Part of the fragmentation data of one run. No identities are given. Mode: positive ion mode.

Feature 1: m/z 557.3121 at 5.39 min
{"peak_mz": [102.067,133.085,144.076,146.094,149.085,155.098,166.090,177.112,188.102,190.123,199.124,218.093,221.139,233.069,287.151,481.259,525.283,525.309,540.963,555.299,555.633,557.305],
 "abundance": [20,47,28,7,8,7,10,44,11,8,7,9,15,11,9,12,13,10,8,31,25,100]}

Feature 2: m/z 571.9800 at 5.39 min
{"peak_mz": [129.102,131.066,133.085,144.076,166.090,177.111,188.099,221.136,232.131,277.095,419.227,555.653,569.976,570.309,571.981],
 "abundance": [3,4,12,9,6,3,9,3,3,4,5,4,28,32,100]}

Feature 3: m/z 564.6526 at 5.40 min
{"peak_mz": [122.062,131.074,133.085,134.094,144.077,146.095,166.090,174.075,175.089,177.110,188.102,218.095,221.140,232.126,233.071,265.160,481.266,482.254,542.622,562.624],
 "abundance": [15,16,80,16,100,23,66,17,16,71,28,14,34,16,27,14,17,14,21,14]}

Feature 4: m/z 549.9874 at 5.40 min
{"peak_mz": [102.067,124.080,133.086,134.089,137.058,144.077,146.064,146.092,155.096,159.101,166.092,175.096,177.111,188.101,189.043,199.093,221.138,243.113,254.138,337.205,479.249,533.616],
 "abundance": [100,38,95,19,15,25,14,23,23,14,29,11,60,13,11,15,23,11,13,11,11,13]}

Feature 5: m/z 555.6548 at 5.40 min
{"peak_mz": [102.067,124.079,133.086,135.090,144.077,146.094,155.098,161.045,166.088,168.104,173.059,175.100,177.112,188.100,199.093,199.117,221.139,419.226,437.235,525.297,540.964],
 "abundance": [25,13,100,13,83,14,21,15,31,13,16,15,63,15,14,13,30,12,15,24,13]}

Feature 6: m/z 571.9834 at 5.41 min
{"peak_mz": [124.078,133.085,144.078,155.099,157.093,166.089,175.101,177.111,178.114,189.045,196.083,221.140,254.138,277.101,331.174,349.178,437.223,464.258,496.594,569.974,570.308,571.980],
 "abundance": [9,33,12,6,5,16,5,21,5,6,6,9,5,5,5,6,7,5,5,37,42,100]}

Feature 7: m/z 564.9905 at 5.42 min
{"peak_mz": [102.065,124.079,133.086,134.089,144.076,146.090,155.098,166.088,168.102,174.070,175.095,177.110,178.114,188.105,210.115,218.098,221.133,287.142,309.182,347.167,361.191,542.962],
 "abundance": [30,26,100,11,21,16,18,21,11,13,13,62,14,23,19,16,15,11,11,11,11,12]}

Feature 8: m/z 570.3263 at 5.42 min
{"peak_mz": [102.065,124.079,131.057,133.085,139.033,144.078,146.094,166.089,175.090,177.112,178.113,188.102,221.140,227.106,233.074,305.157,375.196,393.216,435.222,437.231,481.267],
 "abundance": [20,14,15,100,22,62,28,34,14,66,17,13,12,18,17,14,14,14,14,14,19]}

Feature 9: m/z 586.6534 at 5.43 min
{"peak_mz": [133.086,139.030,144.076,166.089,177.109,188.102,218.100,221.134,233.073,263.128,265.163,336.158,343.159,349.184,433.231,508.275,558.014,570.321,584.650,584.981,586.654],
 "abundance": [10,4,13,5,11,7,5,7,4,4,4,4,5,4,4,4,6,6,33,34,100]}

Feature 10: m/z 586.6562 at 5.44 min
{"peak_mz": [120.077,130.045,133.085,144.076,166.087,177.109,210.114,212.133,218.100,221.134,240.114,277.095,305.148,343.162,375.201,515.279,569.308,584.650,584.988,586.657],
 "abundance": [3,3,8,22,13,11,4,4,4,5,4,4,3,5,3,3,3,23,20,100]}

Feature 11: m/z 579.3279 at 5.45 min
{"peak_mz": [102.068,124.080,133.085,136.078,144.077,152.060,155.100,160.052,166.088,168.103,177.112,188.101,196.084,210.111,218.096,221.135,233.064,243.120,391.191,481.265,523.272,557.297],
 "abundance": [34,30,100,12,50,13,16,11,43,11,74,23,13,13,12,19,12,17,11,11,11,18]}

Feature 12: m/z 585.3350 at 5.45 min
{"peak_mz": [102.067,110.070,122.063,133.086,134.089,136.078,144.076,160.050,162.043,166.089,177.110,178.111,188.104,221.136,232.130,240.112,309.190,332.172,393.208,437.230,558.022,569.315],
 "abundance": [49,19,19,93,27,18,78,18,22,62,100,18,29,24,19,18,19,20,19,26,34,32]}

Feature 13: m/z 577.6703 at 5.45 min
{"peak_mz": [102.066,120.048,120.082,124.081,131.061,133.085,134.090,144.074,146.092,155.098,166.090,174.071,177.112,178.114,210.117,221.141,265.162,276.156,277.104,350.175,557.297,569.313],
 "abundance": [87,19,17,44,17,100,32,34,55,18,58,27,67,22,18,21,17,19,21,17,19,21]}

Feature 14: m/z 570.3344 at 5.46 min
{"peak_mz": [102.067,110.069,124.078,133.085,144.077,146.096,152.061,166.089,177.111,188.104,189.037,199.098,221.137,284.138,331.173,349.188,419.231,437.230,481.259,542.641,555.308],
 "abundance": [52,14,28,100,56,34,12,28,57,44,17,35,12,16,14,17,17,14,17,13,22]}

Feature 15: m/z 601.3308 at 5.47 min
{"peak_mz": [133.085,136.077,144.076,166.090,177.111,188.100,199.092,205.067,207.056,210.116,218.093,221.138,232.126,233.067,277.101,284.136,375.191,435.220,599.328,599.660,601.331],
 "abundance": [13,3,5,8,6,7,6,3,4,3,3,3,6,4,3,3,3,3,27,24,100]}

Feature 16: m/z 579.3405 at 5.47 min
{"peak_mz": [75.032,102.066,111.069,120.079,122.068,124.078,133.086,144.077,146.093,155.098,166.090,175.093,177.112,210.112,217.126,218.102,233.069,277.101,479.237,481.268,551.302,569.293],
 "abundance": [9,73,12,9,10,28,100,37,19,22,26,9,52,12,8,9,11,8,10,8,8,8]}

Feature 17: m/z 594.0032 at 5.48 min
{"peak_mz": [89.057,102.067,110.069,124.079,129.107,133.086,139.052,144.076,146.066,146.092,166.089,177.110,188.102,205.020,221.137,306.155,309.159,321.128,331.173,375.199,443.200,571.989],
 "abundance": [13,38,16,21,13,100,17,77,15,16,27,70,28,13,19,14,16,15,18,17,14,13]}

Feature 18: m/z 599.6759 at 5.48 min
{"peak_mz": [102.068,124.080,133.085,144.076,146.090,147.038,161.044,166.088,168.107,177.112,188.101,189.106,199.129,210.119,221.138,232.126,265.161,393.208,481.257],
 "abundance": [14,19,100,44,20,17,14,52,13,63,20,19,14,31,18,14,20,13,14]}

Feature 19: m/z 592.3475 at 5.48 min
{"peak_mz": [102.068,117.089,124.080,131.057,133.085,144.077,146.094,155.098,166.089,171.071,174.074,175.098,177.082,177.112,188.101,210.109,221.137,231.151,240.111,251.081,343.169,572.298],
 "abundance": [36,10,51,11,100,53,18,23,34,12,25,15,11,59,17,19,18,12,11,13,16,11]}

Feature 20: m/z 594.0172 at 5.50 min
{"peak_mz": [102.067,124.079,131.071,133.087,137.063,144.076,146.090,155.098,166.088,174.071,177.113,188.099,190.093,190.120,192.100,210.115,221.138,232.127,243.119,303.145,344.169,577.294],
 "abundance": [60,55,20,100,13,48,17,16,21,20,64,21,11,12,10,13,12,20,10,10,11,10]}

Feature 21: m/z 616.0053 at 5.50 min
{"peak_mz": [102.067,124.084,133.088,144.076,162.044,166.088,177.111,178.111,183.074,188.101,199.092,210.116,221.137,232.127,235.785,254.144,262.126,435.214,613.334,613.999,614.339,616.004],
 "abundance": [4,6,15,11,4,10,12,4,4,4,5,6,4,4,4,9,4,4,4,15,16,100]}

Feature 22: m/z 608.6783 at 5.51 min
{"peak_mz": [102.069,117.089,124.080,129.104,133.085,134.089,144.075,146.090,155.101,166.089,174.074,177.113,188.102,210.114,221.138,232.127,254.144,306.135,375.198,437.233,507.281,586.986],
 "abundance": [18,15,27,19,100,17,78,23,14,55,27,51,18,23,24,13,18,13,18,13,13,16]}

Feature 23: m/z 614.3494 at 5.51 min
{"peak_mz": [102.067,123.036,124.078,131.067,133.085,144.076,146.093,148.041,155.099,166.088,177.111,188.103,221.141,233.061,243.128,254.145,261.131,437.223,551.299,577.653],
 "abundance": [29,14,21,12,100,79,22,13,12,33,76,26,28,15,16,12,14,17,12,12]}

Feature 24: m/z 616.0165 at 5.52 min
{"peak_mz": [102.067,124.079,129.100,133.085,134.090,144.076,146.094,155.098,166.089,177.111,188.103,210.117,219.118,221.139,243.115,375.197,393.210,437.232,481.261,613.337,613.999,614.339],
 "abundance": [18,44,17,100,18,58,14,14,61,84,26,18,17,31,14,16,28,24,15,18,44,62]}

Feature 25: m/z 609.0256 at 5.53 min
{"peak_mz": [102.066,124.078,131.062,133.086,134.086,139.052,144.077,146.092,155.096,156.082,166.090,175.095,177.111,184.099,188.103,218.093,221.134,232.128,254.141,283.176,419.226,607.349],
 "abundance": [35,14,10,100,9,7,23,23,25,6,25,13,67,7,11,7,10,8,7,6,6,7]}

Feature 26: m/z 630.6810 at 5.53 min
{"peak_mz": [111.073,129.102,133.085,139.032,144.076,166.089,177.113,178.119,188.101,199.102,210.115,221.136,233.070,251.082,265.168,277.097,481.257,592.309,614.321,628.677,629.009,630.680],
 "abundance": [4,4,9,4,14,14,15,3,6,4,5,5,3,3,3,5,4,4,4,21,17,100]}

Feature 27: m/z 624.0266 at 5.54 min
{"peak_mz": [477.990,540.005,558.015,622.028],
 "abundance": [6,13,4,100]}

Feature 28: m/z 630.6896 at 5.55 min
{"peak_mz": [102.066,111.040,124.078,133.085,144.076,146.093,159.098,166.089,177.076,177.112,188.102,210.112,221.140,233.066,240.116,375.196,393.214,481.258,569.318,628.681,629.012,630.684],
 "abundance": [12,7,9,48,41,9,6,16,6,27,11,10,12,10,5,5,8,5,6,21,16,100]}

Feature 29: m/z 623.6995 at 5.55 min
{"peak_mz": [477.988,540.005,558.018,622.029],
 "abundance": [5,12,4,100]}

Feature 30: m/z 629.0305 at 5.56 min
{"peak_mz": [102.068,123.074,124.081,133.085,144.075,146.094,155.097,166.089,175.096,177.112,178.116,186.121,188.103,199.090,221.134,232.129,233.064,393.205,435.208,571.328,613.348,614.336],
 "abundance": [43,15,30,100,63,31,16,25,16,64,16,13,48,17,28,14,13,16,16,17,18,15]}

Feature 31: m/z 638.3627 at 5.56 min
{"peak_mz": [102.066,120.081,124.080,131.062,133.085,137.063,144.076,146.093,155.095,166.092,174.076,177.112,178.112,183.060,188.101,210.112,221.139,232.128,419.713,463.246,602.016,625.854],
 "abundance": [20,16,27,14,100,21,68,13,20,41,14,68,16,16,33,19,26,19,14,13,24,17]}

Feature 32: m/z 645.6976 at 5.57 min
{"peak_mz": [102.068,124.079,129.105,133.086,134.089,144.075,146.095,149.081,155.100,166.090,167.089,177.111,188.102,199.126,210.116,221.137,232.125,613.333,643.353,643.685,644.017,645.691],
 "abundance": [8,12,6,37,5,34,10,6,8,14,5,33,18,8,5,9,11,5,27,18,20,100]}

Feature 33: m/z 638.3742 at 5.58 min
{"peak_mz": [102.066,111.072,117.088,124.078,131.060,133.085,134.088,144.075,146.093,155.098,159.094,166.089,168.105,177.112,178.111,188.101,199.095,199.125,210.113,232.123,603.840,621.993],
 "abundance": [31,10,11,27,10,100,13,32,10,19,11,32,15,44,10,22,8,9,16,11,10,11]}

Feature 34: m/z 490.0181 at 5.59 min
{"peak_mz": [102.066,124.079,131.057,133.065,133.087,144.076,145.014,148.039,152.059,161.063,162.041,166.090,177.109,199.091,221.140,233.067,277.094,425.223,477.745,479.242,488.259,488.511],
 "abundance": [44,45,40,27,83,42,35,29,62,30,28,59,100,29,46,47,38,33,32,36,53,60]}

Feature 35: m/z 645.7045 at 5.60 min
{"peak_mz": [102.067,124.079,129.098,133.085,134.091,144.077,146.093,166.089,168.108,175.094,177.111,178.116,188.103,189.104,211.114,221.138,265.161,349.178,437.236,643.351,643.684,644.014],
 "abundance": [30,23,24,100,20,45,15,30,16,18,48,15,22,14,14,40,15,20,14,35,27,40]}

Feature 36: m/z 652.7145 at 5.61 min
{"peak_mz": [102.066,124.079,133.085,134.089,136.076,137.061,144.077,146.093,155.097,166.088,168.107,177.110,187.144,210.116,215.140,221.139,232.135,240.136,244.096,304.113,486.261,650.680],
 "abundance": [50,53,100,15,13,13,52,41,48,32,17,93,15,15,15,43,20,14,15,12,15,13]}

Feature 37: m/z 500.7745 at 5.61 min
{"peak_mz": [102.067,124.078,133.084,138.031,139.054,144.076,146.094,152.058,166.088,168.107,174.070,177.112,188.099,189.042,196.085,210.116,233.067,251.082,437.228,481.254,499.266,500.768],
 "abundance": [35,25,100,23,30,35,20,42,20,21,44,56,18,18,40,19,51,29,18,25,20,38]}

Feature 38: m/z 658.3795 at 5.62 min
{"peak_mz": [102.068,120.081,124.081,133.085,136.076,144.077,146.095,155.068,155.099,166.089,168.111,175.101,177.112,178.113,187.148,188.102,203.070,221.134,260.101,265.161,300.125,383.200],
 "abundance": [42,18,33,100,17,72,26,16,28,87,29,18,100,30,17,45,18,32,23,20,17,18]}

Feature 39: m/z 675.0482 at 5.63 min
{"peak_mz": [102.067,117.090,122.066,133.085,144.076,146.093,155.099,159.095,166.089,177.112,188.102,210.117,221.135,243.126,265.164,412.186,481.260,613.341,672.697,673.044,673.364,675.042],
 "abundance": [17,9,8,43,30,8,7,7,20,42,8,8,20,8,14,7,8,7,17,22,13,100]}

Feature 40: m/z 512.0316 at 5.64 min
{"peak_mz": [102.068,124.079,131.062,133.086,134.089,135.087,139.051,144.076,166.090,174.072,177.112,196.087,207.052,218.099,221.139,233.069,240.113,262.125,277.093,510.272,510.527,512.026],
 "abundance": [48,27,31,100,38,34,49,92,68,62,85,56,33,40,40,51,24,37,58,45,45,54]}

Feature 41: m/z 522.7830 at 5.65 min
{"peak_mz": [131.059,133.085,138.034,139.032,144.076,146.092,152.057,166.090,174.073,177.111,178.115,188.101,189.044,196.089,207.058,210.115,232.135,233.069,277.093,520.276,521.279,522.784],
 "abundance": [31,60,17,32,34,20,25,30,29,38,14,33,31,16,15,16,15,17,43,15,22,100]}

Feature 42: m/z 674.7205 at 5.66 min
{"peak_mz": [102.065,110.070,124.082,131.069,133.086,136.074,144.076,146.094,155.097,166.088,177.113,188.100,199.125,221.139,235.128,245.130,265.170,331.176,389.184,622.022,672.706,673.032],
 "abundance": [33,44,29,30,100,27,76,39,31,92,66,30,33,71,29,26,35,26,31,32,71,71]}

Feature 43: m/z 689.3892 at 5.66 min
{"peak_mz": [102.066,110.069,129.101,133.087,143.070,144.077,146.091,155.097,166.092,177.114,188.102,210.114,221.137,437.240,540.005,602.021,613.338,649.985,677.952,687.374,687.711,689.385],
 "abundance": [6,6,9,26,6,27,8,7,16,27,13,11,11,7,11,16,9,9,8,18,28,100]}

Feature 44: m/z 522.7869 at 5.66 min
{"peak_mz": [102.066,124.080,131.061,133.086,138.032,144.076,146.094,152.059,166.088,168.109,174.071,177.113,178.114,188.104,196.087,210.113,221.137,232.130,251.079,277.098,521.278,522.785],
 "abundance": [60,30,31,88,27,100,44,50,85,25,49,77,31,47,35,26,36,32,29,33,25,77]}

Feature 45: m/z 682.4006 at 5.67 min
{"peak_mz": [102.067,110.069,120.085,124.080,131.071,133.086,144.077,146.093,152.057,155.099,159.103,166.090,177.110,188.102,191.768,196.086,210.118,221.138,232.125,567.301,622.027,660.361],
 "abundance": [31,14,17,38,14,100,53,41,15,29,23,29,78,25,15,14,14,13,16,14,78,14]}

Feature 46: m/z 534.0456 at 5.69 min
{"peak_mz": [102.066,124.079,131.060,133.085,137.061,144.077,146.094,166.088,174.071,175.085,177.113,188.100,218.095,221.136,233.069,251.078,262.122,284.135,437.232,532.287,532.535,534.042],
 "abundance": [44,54,43,100,33,44,40,70,41,35,81,31,37,48,33,33,31,30,28,26,51,61]}

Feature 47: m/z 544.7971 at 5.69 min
{"peak_mz": [133.085,137.063,138.032,144.077,145.014,161.047,161.063,166.088,174.072,177.112,182.059,189.041,196.083,210.114,218.101,221.134,233.071,262.125,437.230,543.294,544.797],
 "abundance": [81,24,27,85,22,21,25,50,33,37,22,26,24,24,33,29,22,21,23,72,100]}

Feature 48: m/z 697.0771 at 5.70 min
{"peak_mz": [102.068,104.019,117.090,124.080,131.073,133.086,136.076,137.060,146.093,166.088,177.111,213.088,219.122,221.136,232.129,254.141,285.154,373.184,447.732,601.300,674.704,675.040],
 "abundance": [68,20,22,30,21,100,56,34,25,28,43,21,38,32,34,29,20,20,24,27,33,19]}

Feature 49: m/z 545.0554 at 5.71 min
{"peak_mz": [102.067,117.091,124.079,131.061,133.086,138.032,144.076,152.055,166.090,174.073,177.111,188.100,196.084,199.096,218.098,221.136,232.125,233.068,277.095,543.288,543.552,545.050],
 "abundance": [46,20,24,17,100,18,59,20,52,24,60,38,24,18,18,25,17,26,25,30,33,38]}

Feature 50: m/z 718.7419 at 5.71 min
{"peak_mz": [102.067,120.080,124.078,129.100,133.086,136.077,141.102,144.076,155.082,166.088,171.110,177.111,185.088,188.103,190.121,221.135,232.127,269.131,617.324,716.730,717.063,718.734],
 "abundance": [20,10,21,13,65,10,10,51,10,28,17,28,11,17,14,18,13,11,12,23,31,100]}

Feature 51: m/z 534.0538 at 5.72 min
{"peak_mz": [102.066,113.061,124.081,133.086,144.075,146.093,155.099,166.085,168.103,177.112,188.100,189.042,196.089,212.135,221.138,233.068,287.134,409.176,437.237,481.261,532.293,532.532],
 "abundance": [42,16,46,62,54,29,24,27,18,100,21,23,15,15,25,23,14,15,16,19,35,27]}

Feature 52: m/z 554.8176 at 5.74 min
{"peak_mz": [102.067,124.081,131.061,133.086,134.092,144.076,146.092,155.097,166.089,168.107,177.111,188.104,196.086,210.117,221.138,233.068,251.081,349.180,375.199,394.212,481.276,525.286],
 "abundance": [51,22,19,100,15,33,40,26,23,19,59,16,13,21,24,18,14,15,18,13,20,13]}

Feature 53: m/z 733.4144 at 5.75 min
{"peak_mz": [102.069,110.068,133.085,144.078,166.090,177.111,185.158,188.104,199.128,232.126,246.787,331.180,397.219,428.245,482.265,569.277,622.030,623.019,626.741,677.969,731.796,733.410],
 "abundance": [34,13,56,42,28,36,10,22,10,18,10,14,13,10,13,11,19,12,11,10,16,100]}

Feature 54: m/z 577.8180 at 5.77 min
{"peak_mz": [102.067,111.038,117.091,120.079,124.079,131.058,133.085,140.028,144.077,146.092,155.080,166.088,174.074,177.111,188.100,210.121,218.095,221.136,277.095,569.313,576.314,577.818],
 "abundance": [14,16,11,11,19,28,53,13,30,16,11,50,15,47,15,15,12,21,12,14,25,100]}

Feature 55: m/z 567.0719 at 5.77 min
{"peak_mz": [102.066,124.079,131.059,133.085,144.076,146.092,147.037,155.099,166.090,174.070,177.111,178.112,188.101,210.118,221.139,233.069,240.109,254.138,277.091,463.247,565.304,565.561],
 "abundance": [28,29,9,100,26,18,9,9,24,10,45,10,18,10,15,10,11,10,15,11,21,16]}

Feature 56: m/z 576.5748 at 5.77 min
{"peak_mz": [102.068,124.079,133.085,134.090,137.059,143.075,144.075,146.094,152.061,166.089,168.107,177.112,183.059,188.102,189.043,196.085,210.117,221.138,233.065,262.124,277.095,574.805],
 "abundance": [44,19,100,15,18,14,90,35,17,55,17,87,13,31,15,17,14,30,14,16,18,23]}

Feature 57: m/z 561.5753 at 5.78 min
{"peak_mz": [100.990,102.068,111.070,124.079,131.060,133.084,137.066,139.030,144.075,166.089,174.075,177.111,189.043,199.093,210.114,221.133,233.066,254.142,349.186,437.230,481.257,525.289],
 "abundance": [26,32,26,52,22,100,37,20,51,50,30,76,28,22,31,36,33,26,47,21,22,34]}

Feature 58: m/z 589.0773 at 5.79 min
{"peak_mz": [102.067,122.064,124.081,131.059,133.086,144.076,146.091,152.057,166.090,174.070,175.087,177.111,188.102,189.041,196.086,221.137,232.125,277.095,569.311,587.316,587.568,589.073],
 "abundance": [34,18,41,19,84,100,28,28,79,21,24,74,35,23,18,35,20,26,23,55,45,81]}

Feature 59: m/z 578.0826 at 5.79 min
{"peak_mz": [102.067,124.080,131.060,133.085,144.076,146.093,155.100,161.043,161.062,166.091,168.107,175.094,177.112,188.103,210.112,221.136,232.126,233.073,277.096,569.311,576.310,576.568],
 "abundance": [58,47,12,100,24,12,42,13,13,12,21,17,70,20,14,12,15,16,12,13,17,13]}

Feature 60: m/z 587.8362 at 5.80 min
{"peak_mz": [102.066,124.080,131.059,133.085,144.076,146.093,147.036,155.100,166.088,174.074,177.111,188.100,196.089,210.114,221.137,233.068,254.142,303.137,331.165,525.275,551.301,586.050],
 "abundance": [25,44,25,100,91,25,20,32,40,18,83,36,28,26,42,20,22,18,23,27,22,26]}

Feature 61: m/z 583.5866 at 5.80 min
{"peak_mz": [102.066,111.039,124.080,133.085,137.063,139.050,144.076,146.092,166.089,167.093,177.112,188.102,221.136,251.077,349.180,393.206,435.212,437.237,481.262,525.282,567.316,569.317],
 "abundance": [50,16,54,95,13,27,67,22,27,14,100,44,38,16,22,16,14,15,13,17,13,15]}

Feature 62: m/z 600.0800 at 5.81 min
{"peak_mz": [102.066,124.078,133.085,137.062,144.076,146.091,166.089,174.070,177.110,188.103,189.042,210.117,221.138,232.129,233.070,243.117,262.123,393.213,569.309,598.329,598.575,600.081],
 "abundance": [12,14,52,22,33,10,37,15,36,13,15,11,16,9,19,9,10,16,10,40,23,100]}

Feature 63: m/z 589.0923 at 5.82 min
{"peak_mz": [102.066,117.090,124.080,133.085,144.076,146.092,155.097,166.089,168.107,174.070,175.096,177.111,188.102,196.084,210.115,232.125,233.068,251.077,265.163,464.220,587.312,587.569],
 "abundance": [36,9,49,100,24,29,16,19,11,9,9,51,15,11,10,10,10,9,9,9,20,17]}

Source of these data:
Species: Homo sapiens
Acquired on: maXis
This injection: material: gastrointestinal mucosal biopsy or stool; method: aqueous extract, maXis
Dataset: Human dataset
Tags: Human, Gastrointestinal tract
